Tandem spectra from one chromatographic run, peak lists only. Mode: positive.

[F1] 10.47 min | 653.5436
- 264.1230, 1000
- 262.1075, 677
- 282.1345, 265
- 280.1173, 234
- 220.0957, 194
- 265.1244, 169
- 544.3657, 151
- 192.1388, 144
- 263.1111, 138
- 218.1176, 105
- 283.1319, 96
- 236.1292, 88
- 432.2479, 73
- 545.3672, 67
- 225.0847, 54
- 238.1051, 52
- 234.1117, 50
- 191.1058, 45
- 193.1380, 41

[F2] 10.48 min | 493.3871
- 381.2593, 1000
- 493.3828, 809
- 382.2622, 395
- 269.1348, 217
- 270.1445, 84
- 463.3344, 76
- 416.1477, 65
- 363.1680, 56
- 244.1202, 56
- 319.7879, 56
- 355.8193, 56
- 455.3923, 56
- 228.2289, 50
- 491.4276, 49
- 475.3892, 43

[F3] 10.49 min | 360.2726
- 360.2716, 1000
- 314.2075, 33
- 247.1310, 31
- 276.1577, 30
- 260.1513, 28
- 358.2986, 16

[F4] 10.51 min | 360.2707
- 360.2736, 1000
- 259.1282, 47
- 358.3017, 37

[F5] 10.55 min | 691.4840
- 691.4879, 1000
- 565.3423, 804
- 579.3557, 500
- 453.2185, 496
- 327.0765, 454
- 439.2122, 326
- 580.3925, 170
- 580.3561, 144
- 433.2486, 138
- 677.4749, 130
- 523.4669, 128
- 566.3465, 126
- 346.3113, 114
- 441.1952, 113
- 688.4099, 113
- 566.3752, 100
- 189.1163, 97
- 363.1830, 97
- 567.3559, 97
- 337.1158, 96
- 377.1763, 89
- 579.0359, 85
- 450.3329, 84
- 568.3771, 84
- 613.1793, 84
- 229.1625, 81
- 689.5167, 81
- 689.3035, 79

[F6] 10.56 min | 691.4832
- 565.3386, 1000
- 691.4889, 687
- 327.0797, 635
- 579.3552, 616
- 453.2222, 465
- 566.3530, 365
- 439.2064, 296
- 575.5016, 236
- 454.2159, 215
- 580.3589, 213
- 377.1884, 181
- 577.5156, 144
- 167.9926, 114
- 361.0594, 104
- 593.3839, 104
- 365.1714, 103
- 233.1481, 101
- 303.2406, 100
- 318.0996, 99
- 490.4021, 99
- 246.1532, 96
- 409.3503, 96
- 322.2831, 93
- 429.2757, 91
- 440.1903, 90
- 522.4159, 89
- 553.9981, 87
- 637.5588, 87

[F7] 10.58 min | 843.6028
- 843.6019, 1000
- 784.5828, 284
- 783.5856, 222
- 761.5953, 218
- 337.0976, 139
- 395.1662, 136
- 384.2237, 128
- 384.3114, 127
- 654.3931, 100
- 233.1262, 98
- 374.1406, 93
- 435.2831, 93
- 535.2603, 87
- 841.5486, 86
- 187.0511, 85
- 421.9945, 84
- 460.2946, 81
- 477.1848, 80
- 257.0760, 79
- 349.1565, 76
- 322.1041, 75
- 762.6050, 75
- 283.2660, 71
- 339.1017, 71
- 658.4884, 71
- 437.2840, 68
- 731.4772, 68
- 364.1761, 67

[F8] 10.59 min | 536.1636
- 299.0617, 1000
- 281.0493, 558
- 344.9823, 387
- 282.2766, 297
- 300.0595, 205
- 345.9761, 189
- 359.0311, 174
- 282.0544, 151
- 326.9676, 133
- 239.0962, 114
- 283.0293, 114
- 415.0331, 108
- 301.0628, 106
- 360.0245, 93
- 328.9624, 90
- 283.2828, 89
- 341.0151, 89
- 225.0441, 77
- 227.0486, 71
- 362.9878, 62
- 223.0619, 59
- 346.9764, 53
- 281.2935, 48
- 533.5111, 48
- 342.0341, 48
- 284.0399, 43
- 355.0591, 42
- 224.0144, 41

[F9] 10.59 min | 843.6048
- 843.5992, 1000
- 783.5969, 202
- 319.0818, 159
- 784.6009, 144
- 761.6082, 124
- 763.6160, 122
- 334.1530, 111
- 309.2839, 103
- 257.0731, 99
- 469.3049, 96
- 840.5453, 92
- 840.7972, 90
- 339.1180, 87
- 289.1544, 86
- 674.4062, 86
- 624.4425, 83
- 405.2449, 78
- 552.3755, 73
- 260.1443, 71
- 527.3626, 71
- 671.4294, 70
- 467.7948, 68
- 785.5841, 68
- 287.1433, 66
- 353.1335, 66
- 680.6812, 66
- 822.9075, 64
- 621.4380, 63

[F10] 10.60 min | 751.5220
- 691.4825, 1000
- 692.4883, 910
- 565.3470, 711
- 748.5256, 322
- 693.4974, 308
- 749.5198, 274
- 733.5275, 224
- 689.5004, 196
- 327.0769, 182
- 439.2004, 176
- 635.4258, 146
- 453.2187, 143
- 734.5515, 133
- 277.1185, 131
- 321.1460, 116
- 619.3505, 97
- 605.5235, 91
- 580.2795, 90
- 283.0512, 89
- 594.3798, 89
- 579.3597, 87
- 593.4069, 87
- 408.3094, 85
- 688.5090, 85
- 362.3689, 81
- 607.3873, 81
- 579.4062, 80
- 670.4716, 80

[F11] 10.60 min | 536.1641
- 299.0603, 1000
- 281.0501, 307
- 300.0633, 263
- 344.9780, 257
- 282.2833, 174
- 341.0149, 137
- 282.0506, 135
- 415.0365, 123
- 326.9660, 103
- 359.0279, 101
- 327.9635, 100
- 301.0584, 86
- 225.0378, 73
- 345.9749, 67
- 239.0996, 57
- 223.0629, 55
- 283.0335, 51
- 241.0915, 50
- 221.0863, 48
- 534.4921, 47
- 533.4937, 45
- 207.0308, 40

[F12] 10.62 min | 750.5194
- 691.4835, 1000
- 692.4825, 536
- 565.3433, 343
- 580.3611, 201
- 734.5289, 194
- 748.5186, 190
- 579.3632, 178
- 552.3396, 163
- 327.0768, 162
- 693.4792, 130
- 523.4612, 118
- 251.1365, 117
- 593.3741, 114
- 733.5341, 102
- 688.5238, 99
- 447.2878, 98
- 305.1609, 81
- 453.2164, 80
- 372.1989, 79
- 237.1800, 78
- 566.3467, 78
- 218.1376, 77
- 735.5223, 76
- 467.2386, 75
- 430.2860, 74
- 371.1386, 72
- 666.5243, 71
- 489.3112, 66

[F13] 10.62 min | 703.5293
- 265.1764, 1000
- 337.2346, 791
- 193.1208, 527
- 177.0865, 518
- 550.4088, 486
- 425.3149, 446
- 266.1808, 358
- 453.2189, 245
- 355.0655, 239
- 354.2631, 230
- 665.3837, 220
- 353.2614, 207
- 594.4000, 203
- 603.5381, 203
- 218.2191, 198
- 359.0324, 196
- 559.4902, 188
- 302.0732, 186
- 691.4875, 181
- 299.0650, 179
- 520.3397, 179
- 700.3126, 177
- 176.0551, 173
- 213.1258, 168
- 268.9826, 168
- 316.2116, 166
- 438.2918, 164
- 509.4571, 164

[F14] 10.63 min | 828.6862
- 309.2759, 1000
- 826.5942, 172
- 523.4702, 142
- 215.1579, 123
- 310.2847, 117
- 233.1722, 112
- 713.4496, 108
- 344.1474, 99
- 407.2795, 97
- 400.2639, 86
- 393.2242, 85
- 403.3601, 79
- 314.9577, 78
- 559.3831, 78
- 382.3380, 76
- 576.3994, 74
- 673.5899, 73
- 595.4303, 70
- 661.4807, 70
- 474.1727, 69
- 367.1013, 68
- 743.5674, 66
- 460.9996, 64
- 686.4504, 64
- 760.4219, 64
- 761.5999, 62
- 825.5706, 62
- 457.2952, 59

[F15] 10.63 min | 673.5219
- 177.0876, 1000
- 337.2353, 720
- 193.1190, 440
- 497.3811, 387
- 265.1737, 307
- 338.2401, 245
- 498.3895, 191
- 425.3192, 184
- 266.1732, 150
- 673.5239, 119
- 326.9797, 104
- 339.2363, 99
- 234.1977, 98
- 249.1430, 90
- 179.0889, 88
- 194.9578, 85
- 263.1645, 82
- 219.1064, 77
- 535.4589, 72
- 209.1494, 71
- 319.1361, 71
- 576.5096, 71
- 619.4041, 70
- 262.0828, 68
- 508.1944, 65
- 362.3333, 64
- 604.4553, 64
- 426.3423, 63

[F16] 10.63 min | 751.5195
- 691.4891, 1000
- 565.3431, 465
- 692.4800, 451
- 693.4894, 282
- 734.5266, 170
- 439.2048, 161
- 453.2150, 137
- 579.3679, 136
- 691.5508, 126
- 566.3279, 123
- 580.3644, 120
- 440.2001, 119
- 167.9937, 100
- 454.2248, 88
- 608.3911, 87
- 303.2374, 85
- 267.1444, 83
- 749.2453, 83
- 209.1546, 79
- 229.0699, 73
- 498.3690, 72
- 565.5292, 70
- 748.4789, 69
- 551.5033, 69
- 302.1431, 68
- 563.4899, 66
- 733.5254, 63
- 568.3683, 62

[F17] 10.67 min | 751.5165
- 691.4884, 1000
- 565.3441, 655
- 692.4836, 437
- 579.3613, 192
- 693.4930, 146
- 733.5369, 140
- 566.3456, 139
- 749.5532, 91
- 581.3655, 81
- 734.5342, 79
- 619.4321, 76
- 448.6878, 71
- 364.1755, 69
- 749.5111, 67
- 379.3414, 64
- 714.4611, 62
- 270.1357, 61
- 453.2235, 60
- 711.9550, 58
- 327.0708, 57
- 259.2569, 56
- 580.3674, 56
- 261.1824, 53
- 277.2144, 53
- 748.6312, 52
- 201.0288, 50
- 227.1996, 50
- 407.2999, 49

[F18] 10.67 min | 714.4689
- 523.4692, 1000
- 714.4600, 563
- 524.4739, 405
- 195.0003, 239
- 225.0962, 95
- 693.4799, 83
- 699.4746, 82
- 196.0083, 80
- 350.2000, 72
- 167.9998, 66
- 694.4783, 66
- 193.1196, 64
- 657.5594, 60
- 341.3178, 60
- 509.9818, 60
- 587.5502, 59
- 238.0756, 56
- 604.3904, 56
- 495.2674, 55
- 247.0654, 54
- 264.2407, 54
- 568.3546, 53
- 355.0706, 53
- 493.2554, 52
- 368.1992, 51
- 476.2832, 51
- 525.4968, 51
- 327.3355, 50

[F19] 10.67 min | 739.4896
- 739.4957, 1000
- 309.1334, 217
- 261.0074, 139
- 239.1382, 123
- 567.3255, 118
- 623.3842, 107
- 308.1490, 98
- 625.3889, 97
- 173.0796, 93
- 197.0085, 93
- 168.0190, 91
- 200.9695, 84
- 310.1359, 84
- 200.1521, 84
- 380.1806, 81
- 410.1570, 80
- 498.3711, 79
- 269.1526, 77
- 720.5044, 76
- 551.4994, 75
- 590.2895, 74
- 263.1310, 71
- 259.2614, 70
- 214.1269, 68
- 720.5583, 68
- 358.3092, 66
- 187.1056, 64
- 512.2590, 64

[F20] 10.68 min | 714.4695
- 714.4680, 1000
- 523.4698, 757
- 195.0032, 254
- 524.4761, 185
- 466.2544, 98
- 711.4411, 97
- 581.3643, 72
- 187.0745, 70
- 246.1490, 62
- 546.4609, 60
- 525.4777, 58
- 442.3151, 55
- 526.4408, 55
- 711.6293, 53
- 255.2017, 52
- 268.1156, 52
- 694.4951, 52
- 518.3176, 52
- 215.0427, 51
- 199.1461, 50
- 711.5129, 50
- 446.2238, 49
- 575.4913, 47
- 216.0455, 47
- 255.2457, 47
- 375.2707, 47
- 351.1892, 46
- 354.1941, 46

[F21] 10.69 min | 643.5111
- 193.1175, 1000
- 177.0867, 848
- 337.2404, 568
- 497.3806, 387
- 338.2363, 261
- 178.0920, 173
- 265.1761, 167
- 353.2670, 160
- 339.2397, 155
- 209.0903, 143
- 175.0149, 123
- 574.4694, 119
- 495.4648, 113
- 640.6086, 107
- 641.5925, 105
- 523.4733, 104
- 410.2947, 100
- 491.1527, 100
- 474.3277, 99
- 577.4069, 99
- 360.3169, 96
- 216.1433, 95
- 219.2017, 95
- 499.3762, 89
- 369.2685, 88
- 353.0234, 84
- 533.2186, 84
- 217.2012, 83

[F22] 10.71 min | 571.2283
- 404.2411, 1000
- 405.2492, 399
- 406.2422, 216
- 167.9888, 182
- 293.1883, 153
- 193.1970, 136
- 354.3136, 120
- 569.5255, 111
- 190.1556, 109
- 168.9967, 107
- 568.4969, 106
- 169.9874, 102
- 181.0483, 99
- 511.3211, 99
- 521.5256, 96
- 239.0865, 95
- 553.5234, 95
- 407.2421, 85
- 495.4369, 85
- 553.3670, 81
- 340.2820, 80
- 370.1830, 80
- 536.6906, 72
- 473.2452, 70
- 218.1966, 58
- 404.3488, 41

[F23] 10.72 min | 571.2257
- 404.2429, 1000
- 406.2553, 152
- 260.1606, 105
- 405.2475, 101
- 569.4639, 99
- 402.1468, 91
- 568.4764, 91
- 167.9895, 77
- 256.2245, 74
- 242.1849, 71
- 540.4489, 68
- 378.3379, 65
- 169.9929, 60
- 497.2997, 54
- 169.0016, 53
- 535.2458, 48
- 300.2654, 47
- 525.4689, 43

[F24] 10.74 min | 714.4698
- 523.4668, 1000
- 714.4661, 972
- 524.4794, 539
- 531.3857, 259
- 335.2212, 246
- 530.3752, 222
- 545.4675, 182
- 494.0536, 172
- 474.3116, 170
- 495.0194, 168
- 345.2957, 147
- 418.2555, 143
- 376.1758, 139
- 712.5259, 137
- 633.4427, 133
- 697.6667, 133
- 377.0279, 131
- 533.3779, 131
- 553.3518, 125
- 432.2400, 123
- 580.4039, 123
- 177.1668, 121
- 475.3048, 119
- 636.1372, 119
- 487.9182, 113
- 243.2279, 107
- 651.9742, 107
- 193.1878, 105

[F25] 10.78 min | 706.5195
- 706.5179, 1000
- 691.4875, 995
- 453.2180, 515
- 565.3375, 479
- 357.0703, 407
- 454.2217, 396
- 594.4005, 305
- 692.4882, 265
- 474.3160, 211
- 438.2723, 210
- 580.3575, 178
- 579.3502, 162
- 566.3463, 151
- 581.3221, 151
- 549.4026, 146
- 482.2795, 144
- 226.0445, 140
- 362.1992, 139
- 204.1488, 135
- 295.0941, 130
- 418.2533, 126
- 521.3149, 126
- 408.1840, 124
- 643.5172, 123
- 359.0298, 119
- 502.3936, 119
- 350.1178, 115
- 693.4840, 115

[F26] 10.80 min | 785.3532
- 309.2803, 1000
- 563.2232, 279
- 564.2230, 168
- 310.2795, 143
- 346.2602, 115
- 332.1904, 111
- 220.1793, 108
- 321.1968, 105
- 771.4781, 101
- 460.9483, 98
- 423.2659, 93
- 547.3323, 87
- 205.1210, 85
- 774.3142, 85
- 620.2899, 83
- 740.4714, 82
- 783.5568, 82
- 219.1751, 80
- 616.6454, 79
- 546.1064, 70
- 692.4935, 69
- 415.1733, 65
- 572.3629, 62
- 619.2916, 62
- 729.5150, 61
- 781.7248, 61
- 638.5220, 49
- 239.0553, 47

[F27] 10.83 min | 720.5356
- 720.5389, 1000
- 705.4991, 714
- 195.0051, 517
- 608.4214, 436
- 548.3857, 326
- 496.2817, 273
- 523.4714, 260
- 564.4302, 260
- 610.4269, 188
- 262.1487, 184
- 703.4713, 170
- 278.1417, 169
- 609.4261, 164
- 580.3569, 135
- 704.4772, 131
- 306.1327, 126
- 392.2970, 126
- 551.3228, 120
- 299.0688, 116
- 453.2104, 115
- 579.3536, 115
- 393.2706, 111
- 391.3560, 108
- 239.2329, 107
- 553.3543, 102
- 633.4167, 102
- 562.3899, 91
- 410.2904, 89

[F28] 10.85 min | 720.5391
- 720.5371, 1000
- 608.4136, 496
- 579.3582, 236
- 496.2867, 218
- 705.5002, 201
- 548.3939, 163
- 609.4193, 140
- 436.2685, 112
- 703.4872, 104
- 610.4231, 92
- 453.2196, 81
- 564.4202, 69
- 678.5360, 68
- 566.4117, 58
- 324.1431, 56
- 580.3694, 53
- 523.4804, 52
- 706.4927, 51
- 234.1444, 50
- 524.4807, 47
- 495.2625, 45
- 706.5411, 45
- 279.1043, 39
- 390.2667, 39
- 278.1282, 38
- 592.3703, 37
- 454.2426, 37
- 704.4937, 36

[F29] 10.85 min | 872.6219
- 872.6173, 1000
- 870.6170, 169
- 577.5114, 135
- 541.3772, 133
- 700.4666, 115
- 421.1973, 112
- 575.5067, 111
- 811.5779, 103
- 316.1482, 86
- 524.3494, 86
- 266.1686, 76
- 344.1485, 73
- 380.4241, 71
- 339.1609, 68
- 377.2355, 67
- 338.1865, 66
- 372.1023, 65
- 574.4483, 64
- 267.0794, 63
- 493.1809, 62
- 593.2501, 62
- 400.2071, 58
- 298.1370, 57
- 301.2458, 57
- 551.4589, 57
- 555.0227, 57
- 362.1637, 54
- 576.4913, 52

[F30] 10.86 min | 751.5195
- 709.3807, 1000
- 711.3749, 583
- 710.3820, 496
- 691.4767, 263
- 712.3821, 205
- 692.4969, 141
- 579.3539, 139
- 565.3427, 127
- 439.2003, 81
- 580.3615, 80
- 566.3480, 77
- 734.5336, 66
- 593.3765, 58
- 751.5099, 50
- 713.3896, 49
- 691.5271, 48
- 693.4924, 44
- 281.2262, 44

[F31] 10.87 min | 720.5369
- 720.5421, 1000
- 608.4133, 672
- 705.4974, 333
- 609.4238, 299
- 579.3563, 273
- 496.2939, 245
- 195.0015, 200
- 436.2677, 149
- 278.1412, 144
- 610.4159, 136
- 706.4924, 117
- 453.2227, 110
- 718.7101, 103
- 497.2858, 93
- 577.3371, 92
- 260.1241, 91
- 524.4644, 84
- 580.3595, 83
- 707.5301, 81
- 442.0768, 78
- 718.4990, 75
- 607.4395, 73
- 716.4771, 71
- 703.4804, 61
- 716.7300, 60
- 309.2191, 59
- 454.2758, 59
- 329.0686, 56

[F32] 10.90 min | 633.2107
- 466.2208, 1000
- 410.1591, 475
- 354.0919, 326
- 633.2097, 187
- 396.1463, 166
- 299.0634, 139
- 468.2196, 126
- 397.1391, 118
- 243.1755, 114
- 631.3991, 113
- 340.0824, 105
- 310.3105, 102
- 276.1544, 100
- 317.1909, 97
- 430.0864, 97
- 246.1401, 93
- 411.1642, 93
- 282.0865, 86
- 299.2398, 84
- 467.2188, 84
- 193.1661, 81
- 376.1821, 81
- 495.4611, 78
- 227.0226, 74
- 326.9754, 74
- 314.0825, 72
- 378.3334, 72
- 354.1285, 71

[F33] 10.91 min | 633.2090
- 466.2230, 1000
- 354.0963, 456
- 187.1120, 411
- 467.2255, 327
- 340.0804, 308
- 468.2182, 300
- 633.2077, 290
- 410.1566, 244
- 411.1656, 204
- 356.0961, 161
- 259.1559, 135
- 397.1452, 125
- 243.1717, 119
- 341.0853, 117
- 213.1606, 105
- 396.1387, 101
- 245.1353, 86
- 266.1928, 83
- 203.1428, 82
- 247.1606, 80
- 244.1762, 74
- 186.1340, 73
- 235.1495, 73
- 316.2289, 73
- 398.1421, 73
- 167.9797, 71
- 355.1038, 70
- 260.1538, 68

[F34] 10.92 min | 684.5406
- 239.0530, 1000
- 221.0431, 351
- 195.0637, 312
- 295.1129, 233
- 193.0430, 145
- 351.1739, 114
- 608.4365, 114
- 283.2780, 105
- 299.1295, 104
- 218.0845, 103
- 496.2818, 100
- 682.4089, 96
- 314.1400, 95
- 240.0508, 89
- 681.6309, 89
- 278.1129, 81
- 308.1406, 81
- 346.2727, 78
- 681.5062, 73
- 334.1677, 72
- 359.0255, 71
- 383.1318, 70
- 222.1484, 69
- 240.1291, 69
- 301.2086, 68
- 241.0695, 67
- 412.2519, 67
- 325.0779, 65

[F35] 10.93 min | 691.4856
- 689.4933, 1000
- 691.4924, 657
- 565.3444, 520
- 327.0780, 390
- 453.2174, 351
- 577.3701, 328
- 579.3629, 321
- 439.2032, 304
- 580.3636, 186
- 527.3496, 148
- 566.3394, 120
- 465.2493, 104
- 227.1829, 85
- 578.3728, 80
- 229.0981, 78
- 326.1807, 75
- 182.0780, 74
- 635.2914, 74
- 241.1982, 71
- 675.5955, 67
- 342.1007, 60
- 395.3896, 57
- 233.1045, 54
- 454.2209, 52
- 265.2542, 49
- 328.0766, 49
- 390.3669, 49
- 651.0507, 49

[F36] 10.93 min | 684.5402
- 239.0529, 1000
- 221.0416, 218
- 295.1165, 169
- 257.0650, 148
- 195.0618, 100
- 209.0823, 79
- 211.0658, 76
- 260.1652, 72
- 426.1937, 72
- 196.0678, 70
- 222.0489, 67
- 344.1458, 65
- 495.2710, 63
- 240.0602, 61
- 552.3160, 61
- 625.3939, 60
- 681.4262, 55
- 682.5070, 54
- 241.0632, 53
- 296.1312, 52
- 347.2954, 52
- 193.0496, 51
- 253.1107, 51
- 411.3547, 50
- 599.9894, 45
- 359.0251, 44
- 682.4289, 43
- 472.2893, 42

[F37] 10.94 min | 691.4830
- 689.4924, 1000
- 579.3588, 390
- 565.3480, 307
- 453.2197, 218
- 577.3684, 214
- 439.1989, 201
- 527.3461, 160
- 566.3445, 152
- 580.3617, 130
- 578.3716, 129
- 328.1016, 83
- 454.2305, 66
- 440.2021, 59
- 465.2342, 56
- 579.7656, 55
- 377.1849, 54
- 521.3276, 50
- 362.1556, 46
- 488.3395, 45
- 505.4406, 43
- 182.0045, 41
- 567.3488, 41

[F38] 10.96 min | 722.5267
- 705.4948, 1000
- 720.5368, 557
- 706.5021, 400
- 579.3619, 375
- 306.1336, 176
- 580.3676, 172
- 608.4272, 153
- 327.0807, 147
- 565.4352, 103
- 374.2624, 98
- 384.1690, 98
- 452.2939, 96
- 609.4234, 94
- 548.4110, 93
- 719.5899, 92
- 453.2202, 82
- 496.3006, 77
- 581.3705, 75
- 364.2828, 74
- 707.4954, 68
- 594.3698, 63
- 454.2268, 62
- 704.4933, 62
- 251.0470, 61
- 324.1385, 60
- 338.1567, 60
- 257.2200, 59
- 195.0065, 58

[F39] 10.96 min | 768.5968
- 278.1356, 1000
- 424.2705, 594
- 322.1260, 591
- 250.1435, 403
- 453.2161, 317
- 706.5134, 301
- 481.3312, 298
- 323.1287, 278
- 480.3262, 275
- 579.3586, 264
- 304.1149, 190
- 312.1536, 170
- 334.1970, 161
- 580.3611, 150
- 250.1017, 146
- 298.1068, 145
- 279.1438, 143
- 554.3996, 136
- 587.3269, 135
- 343.3378, 130
- 294.1289, 123
- 707.5128, 118
- 200.1059, 116
- 280.0896, 116
- 284.0383, 112
- 280.1439, 111
- 705.4862, 111
- 480.2539, 103

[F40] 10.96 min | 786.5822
- 786.5809, 1000
- 784.5627, 265
- 376.1758, 142
- 350.2044, 132
- 674.4669, 86
- 247.1632, 81
- 263.1241, 81
- 197.0795, 81
- 290.1397, 79
- 691.4736, 78
- 489.2991, 76
- 425.2805, 74
- 295.1868, 71
- 349.2027, 71
- 262.1456, 70
- 579.3741, 68
- 453.2199, 66
- 191.0704, 64
- 365.9659, 64
- 435.2840, 64
- 767.4979, 64
- 309.2763, 63
- 239.2591, 62
- 466.3614, 62
- 195.0094, 60
- 201.1571, 60
- 292.1553, 60
- 336.1462, 60

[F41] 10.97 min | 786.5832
- 786.5826, 1000
- 784.5826, 175
- 309.2759, 83
- 336.1441, 70
- 305.2164, 53
- 376.1680, 53
- 231.1872, 49
- 554.3980, 48
- 674.4703, 47
- 246.1476, 43
- 663.4765, 42
- 217.0846, 42
- 244.1362, 39
- 218.0841, 39
- 275.1553, 37
- 293.2527, 37
- 274.1405, 37
- 297.0830, 37
- 310.2882, 37
- 313.2019, 36
- 281.1026, 35
- 299.1078, 35
- 223.0802, 31
- 279.0860, 30
- 291.1348, 30
- 245.1136, 29
- 505.2931, 29
- 378.2887, 28

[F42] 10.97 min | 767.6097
- 278.1376, 1000
- 322.1300, 859
- 250.1416, 547
- 705.5004, 488
- 442.2710, 355
- 706.5009, 315
- 276.1205, 277
- 579.3624, 261
- 334.1988, 251
- 304.1177, 197
- 580.3602, 179
- 454.2218, 162
- 610.4727, 158
- 255.2331, 150
- 210.0773, 147
- 318.1330, 146
- 202.0835, 144
- 279.1399, 139
- 305.0837, 138
- 713.4717, 138
- 340.1297, 136
- 764.6816, 130
- 683.6983, 128
- 407.2467, 123
- 294.1341, 122
- 277.1302, 112
- 454.2542, 110
- 305.1321, 107

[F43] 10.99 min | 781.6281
- 336.1440, 1000
- 246.1462, 519
- 290.1345, 420
- 316.1217, 391
- 318.1367, 285
- 392.2145, 218
- 218.1514, 210
- 292.1530, 169
- 247.1526, 163
- 317.1249, 152
- 279.0835, 148
- 309.2742, 140
- 244.1349, 136
- 393.2145, 122
- 216.1356, 117
- 612.3541, 116
- 429.0961, 111
- 705.4886, 108
- 338.1545, 105
- 265.1070, 102
- 169.0476, 95
- 291.1411, 93
- 366.6694, 91
- 262.1398, 90
- 331.2070, 89
- 337.1582, 89
- 566.3472, 87
- 339.1532, 86

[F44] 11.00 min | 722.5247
- 705.4998, 1000
- 579.3619, 517
- 706.5019, 492
- 580.3604, 328
- 453.2145, 237
- 707.5176, 130
- 720.5344, 115
- 703.4922, 111
- 327.0762, 101
- 609.4146, 96
- 704.4952, 93
- 584.3563, 89
- 720.6289, 83
- 216.0488, 82
- 251.0491, 77
- 377.1907, 76
- 548.3903, 76
- 450.2903, 71
- 608.4197, 66
- 719.5798, 64
- 476.2362, 55
- 191.1437, 55
- 272.1114, 55
- 581.3658, 55
- 337.3092, 53
- 562.9397, 53
- 556.3871, 52
- 551.3201, 49

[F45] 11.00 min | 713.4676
- 713.4620, 1000
- 524.4726, 493
- 523.4796, 452
- 419.2341, 262
- 693.4750, 235
- 566.3466, 203
- 567.3610, 185
- 476.3217, 183
- 308.1133, 176
- 454.2147, 176
- 257.2318, 174
- 693.6378, 152
- 221.0425, 124
- 339.2323, 120
- 493.2539, 118
- 614.4644, 118
- 709.7213, 118
- 544.1605, 109
- 569.3864, 109
- 289.1926, 106
- 581.3572, 100
- 299.0693, 97
- 525.5005, 95
- 550.4963, 95
- 272.1667, 93
- 585.4042, 93
- 342.2513, 91
- 231.9360, 82

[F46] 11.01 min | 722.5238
- 705.4965, 1000
- 579.3598, 499
- 706.4971, 440
- 580.3572, 314
- 453.2123, 184
- 707.5090, 166
- 581.3763, 113
- 377.1935, 84
- 593.3831, 70
- 583.3430, 65
- 703.4858, 63
- 551.3169, 52
- 257.2239, 50
- 720.5738, 49
- 565.3666, 47
- 327.0692, 43
- 584.3783, 43

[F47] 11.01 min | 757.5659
- 757.5720, 1000
- 645.4391, 95
- 279.2348, 58
- 713.4651, 56
- 647.4508, 50
- 246.1125, 48
- 298.2820, 48
- 319.2278, 47
- 755.7505, 43
- 754.0782, 41
- 362.3369, 39
- 507.7514, 38
- 755.5901, 36
- 515.3008, 36
- 517.0660, 36
- 691.4832, 35
- 458.3064, 34
- 220.2088, 32
- 689.4957, 32
- 286.7392, 32
- 714.4576, 30
- 196.0141, 26
- 598.0583, 26
- 646.5361, 25
- 714.4034, 25
- 579.6207, 24
- 740.4550, 22
- 693.5213, 21

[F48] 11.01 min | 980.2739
- 239.0922, 1000
- 429.0868, 697
- 299.0617, 596
- 431.0842, 521
- 281.0474, 454
- 355.0739, 422
- 359.0287, 345
- 430.0919, 307
- 416.0397, 294
- 415.0387, 275
- 314.1121, 218
- 503.1003, 216
- 360.0230, 202
- 240.0964, 197
- 301.0613, 155
- 341.0207, 148
- 357.0639, 148
- 225.0457, 147
- 358.0642, 147
- 506.1161, 143
- 295.0963, 137
- 361.0197, 135
- 356.0614, 132
- 282.0549, 116
- 373.0730, 115
- 359.1552, 113
- 419.9976, 113
- 285.0047, 112

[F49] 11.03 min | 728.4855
- 728.4796, 1000
- 725.4584, 116
- 195.0082, 89
- 238.1077, 83
- 685.4415, 74
- 364.1811, 66
- 197.1087, 65
- 254.0832, 62
- 537.4741, 62
- 290.2505, 59
- 726.6727, 57
- 725.6680, 56
- 353.1954, 55
- 711.4730, 53
- 457.2995, 50
- 708.4885, 49
- 390.3702, 39
- 600.3873, 39
- 725.7389, 30

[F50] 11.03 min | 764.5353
- 705.5080, 1000
- 579.3612, 793
- 706.5005, 494
- 480.3434, 436
- 580.3597, 313
- 453.2202, 300
- 327.0811, 220
- 707.5056, 193
- 600.5298, 170
- 237.1065, 153
- 176.0275, 145
- 575.4990, 145
- 322.1352, 134
- 593.3664, 131
- 430.4331, 129
- 454.2278, 129
- 262.1385, 124
- 244.1497, 122
- 247.1592, 122
- 278.1335, 122
- 451.1965, 122
- 595.4192, 115
- 565.3677, 114
- 705.6240, 114
- 246.1579, 108
- 605.5267, 107
- 271.2429, 105
- 762.7652, 98

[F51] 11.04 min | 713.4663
- 713.4705, 1000
- 523.4736, 706
- 694.5046, 203
- 567.3577, 141
- 194.9996, 136
- 679.5648, 130
- 217.1185, 122
- 662.5888, 115
- 360.0306, 113
- 602.4226, 101
- 511.2544, 99
- 251.1021, 92
- 484.2316, 92
- 524.4594, 91
- 494.3241, 84
- 688.9422, 83
- 489.4188, 80
- 629.5639, 80
- 209.0858, 77
- 711.1718, 73
- 692.4739, 70
- 603.4082, 67
- 525.4946, 66
- 693.4983, 63
- 710.5875, 53
- 429.3533, 46

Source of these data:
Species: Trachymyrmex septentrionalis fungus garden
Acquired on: maXis
Run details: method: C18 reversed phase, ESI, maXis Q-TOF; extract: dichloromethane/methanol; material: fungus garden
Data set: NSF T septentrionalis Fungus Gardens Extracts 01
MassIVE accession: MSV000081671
